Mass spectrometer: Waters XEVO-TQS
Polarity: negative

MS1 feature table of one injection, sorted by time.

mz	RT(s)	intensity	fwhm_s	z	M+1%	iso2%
310.416	359	2.3e6	29	-	-	-
137.011	359	2.1e6	16	-	-	-
310.224	359	1.9e6	10	-	-	-
120.169	359	1.8e6	18	-	-	-
316.179	359	1.2e6	16	-	-	-
309.327	361	9.9e6	14	-	-	-
309.199	361	9.4e6	14	-	-	-
309.071	361	9.2e6	16	-	-	-
309.007	361	9.2e6	14	-	-	-
308.815	361	8.5e6	14	-	-	-
309.263	361	8.2e6	14	-	-	-
308.943	361	8.2e6	14	-	-	-
309.455	361	7.2e6	12	-	-	-
309.391	361	6.8e6	14	-	-	-
309.519	361	6.1e6	12	-	-	-
308.751	361	6.1e6	16	-	-	-
62.275	361	4.9e6	88	-	-	-
308.687	361	4.5e6	18	-	-	-
135.859	361	3.9e6	92	-	-	-
309.968	361	3.7e6	14	-	-	-
135.667	361	3.6e6	110	-	-	-
126.509	361	3.5e6	14	-	-	-
126.893	361	2.3e6	31	-	-	-
226.406	361	1.9e6	39	-	-	-
309.776	361	1.7e6	14	-	-	-
382.064	363	7.3e6	10	-	-	-
382.256	363	6.9e6	10	-	-	-
300.043	363	6.9e6	10	-	-	-
381.744	363	6.2e6	10	-	-	-
382.384	363	5.7e6	10	-	-	-
381.616	363	4.9e6	10	-	-	-
365.224	363	4.3e6	10	-	-	-
136.179	363	3.0e6	69	-	-	-
382.448	363	2.9e6	10	-	-	-
212.959	363	2.6e6	35	-	-	-
364.904	363	2.5e6	14	-	-	-
127.085	363	2.2e6	65	-	-	-
365.289	363	1.9e6	14	-	-	-
364.840	363	1.9e6	12	-	-	-
339.101	363	1.8e6	20	-	-	-
148.730	363	1.7e6	24	-	-	-
617.478	365	8.6e6	10	-	-	-
381.808	365	7.5e6	8	-	-	-
382.000	365	7.4e6	10	-	-	-
381.872	365	6.8e6	10	-	-	-
382.192	365	6.3e6	10	-	-	-
381.936	365	5.7e6	10	-	-	-
382.128	365	5.7e6	8	-	-	-
299.659	365	5.5e6	10	-	-	-
381.680	365	5.0e6	10	-	-	-
382.320	365	4.7e6	14	-	-	-
365.032	365	3.3e6	16	-	-	-
126.829	365	2.0e6	29	-	-	-
382.576	365	2.0e6	8	-	-	-
365.161	365	1.9e6	12	-	-	-
148.923	365	1.6e6	22	-	-	-
120.041	365	1.5e6	45	-	-	-
123.627	365	1.4e6	18	-	-	-
212.575	365	1.3e6	16	-	-	-
61.635	367	8.0e6	94	-	-	-
364.968	367	2.8e6	8	-	-	-
126.957	367	2.0e6	45	-	-	-
148.538	367	1.8e6	24	-	-	-
322.902	369	9.5e6	18	-	-	-
323.478	369	7.3e6	16	-	-	-
323.542	369	6.6e6	14	-	-	-
135.603	369	4.2e6	73	-	-	-
148.602	369	2.1e6	24	-	-	-
323.798	369	1.8e6	12	-	-	-
61.763	371	1.0e7	102	-	-	-
62.083	371	9.7e6	94	-	-	-
322.838	371	9.5e6	14	-	-	-
322.774	371	8.6e6	16	-	-	-
61.571	371	8.0e6	65	-	-	-
61.507	371	7.1e6	59	-	-	-
395.958	371	5.9e6	16	-	-	-
147.001	371	5.5e6	80	-	-	-
135.731	371	4.2e6	20	-	-	-
135.923	371	3.9e6	88	-	-	-
324.182	371	3.7e6	12	-	-	-
323.670	371	3.6e6	12	-	-	-
324.374	371	3.1e6	29	-	-	-
316.755	371	2.7e6	65	-	-	-
324.054	371	2.7e6	12	-	-	-
323.926	371	2.4e6	8	-	-	-
323.990	371	2.3e6	16	-	-	-
323.734	371	2.2e6	14	-	-	-
396.022	373	7.5e6	16	-	-	-
396.150	373	7.0e6	8	-	-	-
396.086	373	6.8e6	16	-	-	-
396.278	373	5.9e6	14	-	-	-
395.829	373	5.9e6	14	-	-	-
322.710	373	5.3e6	18	-	-	-
395.701	373	4.9e6	16	-	-	-
395.765	373	4.8e6	16	-	-	-
323.606	373	4.6e6	16	-	-	-
396.214	373	4.5e6	16	-	-	-
396.406	373	4.2e6	16	-	-	-
322.646	373	3.9e6	16	-	-	-
395.637	373	3.3e6	14	-	-	-
324.118	373	2.9e6	12	-	-	-
316.435	373	2.8e6	55	-	-	-
316.499	373	2.6e6	31	-	-	-
324.246	373	2.6e6	10	-	-	-
313.938	375	1.0e7	12	-	-	-
314.450	375	9.6e6	12	-	-	-
645.903	375	7.4e6	8	-	-	-
182.798	375	7.0e6	14	-	-	-
169.287	375	5.5e6	51	-	-	-
379.247	375	5.4e6	12	-	-	-
378.926	375	4.5e6	12	-	-	-
379.182	375	4.2e6	12	-	-	-
351.074	375	3.6e6	10	-	-	-
350.946	375	3.0e6	12	-	-	-
126.765	375	2.7e6	33	-	-	-
324.310	375	2.7e6	16	-	-	-
351.266	375	2.3e6	8	-	-	-
350.882	375	2.1e6	8	-	-	-
644.750	377	1.0e7	12	-	-	-
646.287	377	9.5e6	8	-	-	-
645.711	377	9.4e6	10	-	-	-
646.159	377	9.3e6	8	-	-	-
645.775	377	9.2e6	8	-	-	-
646.031	377	9.1e6	10	-	-	-
645.839	377	8.7e6	8	-	-	-
313.874	377	8.6e6	12	-	-	-
646.479	377	8.3e6	8	-	-	-
646.351	377	7.7e6	10	-	-	-
646.543	377	7.2e6	8	-	-	-
646.927	377	6.1e6	14	-	-	-
183.118	377	5.7e6	39	-	-	-
645.967	377	5.7e6	8	-	-	-
314.514	377	5.2e6	8	-	-	-
623.176	377	4.2e6	8	-	-	-
378.862	377	4.2e6	12	-	-	-
647.119	377	4.1e6	8	-	-	-
379.375	377	3.8e6	8	-	-	-
378.798	377	3.5e6	14	-	-	-
351.010	377	3.0e6	12	-	-	-
351.138	377	2.6e6	12	-	-	-
213.023	377	2.0e6	67	-	-	-
213.215	377	1.8e6	18	-	-	-
395.893	379	5.0e6	16	-	-	-
379.054	379	4.5e6	14	-	-	-
379.311	379	3.9e6	10	-	-	-
396.470	379	3.6e6	12	-	-	-
212.895	379	2.6e6	45	-	-	-
351.330	379	2.0e6	10	-	-	-
148.859	379	2.0e6	18	-	-	-
351.395	379	1.7e6	14	-	-	-
659.283	381	5.7e6	8	-	-	-
659.219	381	5.7e6	10	-	-	-
658.963	381	5.2e6	12	-	-	-
659.155	381	5.0e6	12	-	-	-
378.990	381	5.0e6	12	-	-	-
227.110	381	4.7e6	16	-	-	-
659.347	381	4.4e6	12	-	-	-
659.091	381	4.3e6	14	-	-	-
379.118	381	4.2e6	14	-	-	-
659.411	381	4.1e6	10	-	-	-
658.835	381	3.7e6	12	-	-	-
658.899	381	3.7e6	10	-	-	-
661.268	381	3.4e6	8	-	-	-
227.175	381	3.1e6	16	-	-	-
659.475	381	2.8e6	8	-	-	-
226.342	381	2.2e6	24	-	-	-
351.202	381	2.0e6	12	-	-	-
61.827	383	9.2e6	126	-	-	-
337.244	383	8.7e6	14	-	-	-
337.180	383	7.1e6	18	-	-	-
337.372	383	6.3e6	20	-	-	-
135.539	383	3.2e6	49	-	-	-
249.394	383	2.6e6	8	-	-	-
213.151	383	1.9e6	47	-	-	-
248.177	383	1.7e6	10	-	-	-
410.043	385	9.5e6	12	-	-	-
410.171	385	8.9e6	14	-	-	-
410.235	385	8.4e6	12	-	-	-
337.116	385	8.0e6	12	-	-	-
409.851	385	7.7e6	16	-	-	-
410.107	385	7.6e6	10	-	-	-
337.308	385	7.3e6	12	-	-	-
410.363	385	7.2e6	12	-	-	-
337.052	385	6.7e6	16	-	-	-
409.659	385	3.9e6	18	-	-	-
409.915	387	9.9e6	8	-	-	-
336.924	387	8.3e6	14	-	-	-
410.299	387	7.7e6	18	-	-	-
409.979	387	7.6e6	14	-	-	-
409.723	387	6.9e6	14	-	-	-
337.436	387	6.8e6	12	-	-	-
336.988	387	6.8e6	16	-	-	-
409.787	387	6.5e6	12	-	-	-
336.860	387	6.1e6	16	-	-	-
410.427	387	6.1e6	18	-	-	-
336.796	387	5.5e6	16	-	-	-
410.491	387	4.9e6	12	-	-	-
336.732	387	4.2e6	22	-	-	-
337.500	387	4.1e6	14	-	-	-
337.564	387	3.0e6	16	-	-	-
